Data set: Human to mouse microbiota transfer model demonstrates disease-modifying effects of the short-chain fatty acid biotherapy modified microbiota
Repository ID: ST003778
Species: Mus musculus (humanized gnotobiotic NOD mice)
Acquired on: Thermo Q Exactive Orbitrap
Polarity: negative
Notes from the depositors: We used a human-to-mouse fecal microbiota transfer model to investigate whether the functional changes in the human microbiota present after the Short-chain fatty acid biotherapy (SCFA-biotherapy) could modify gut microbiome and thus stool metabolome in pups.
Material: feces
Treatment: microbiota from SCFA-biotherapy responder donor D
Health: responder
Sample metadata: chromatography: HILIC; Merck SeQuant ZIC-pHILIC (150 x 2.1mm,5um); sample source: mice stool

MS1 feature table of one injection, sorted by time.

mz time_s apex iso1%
465.322 459 1.4e6 -
154.062 460 2.8e6 -
427.233 460 2.8e6 -
143.035 460 2.7e6 -
391.202 460 2.7e6 -
198.078 460 2.7e6 -
252.088 460 2.7e6 -
304.131 460 2.7e6 -
394.198 460 2.7e6 -
393.194 460 2.7e6 -
414.235 460 2.6e6 -
421.209 460 2.6e6 -
263.141 460 2.5e6 -
318.148 460 2.4e6 -
565.284 460 2.3e6 -
355.162 460 2.3e6 -
211.061 460 2.2e6 -
349.202 460 2.2e6 -
296.663 460 2.2e6 -
192.067 460 2.2e6 -
345.135 460 2.1e6 -
238.108 460 2.1e6 -
389.163 460 2.1e6 -
247.111 460 2.1e6 -
270.098 460 2.0e6 -
273.636 460 2.0e6 -
302.152 460 2.0e6 -
401.241 460 2.0e6 -
322.141 460 1.9e6 -
421.259 460 1.9e6 -
392.182 460 1.8e6 -
271.156 460 1.8e6 -
169.992 460 1.8e6 -
390.167 460 1.8e6 -
228.088 460 1.8e6 -
203.084 460 1.8e6 -
332.164 460 1.7e6 -
215.130 460 1.7e6 -
319.093 460 1.6e6 -
310.093 460 1.6e6 -
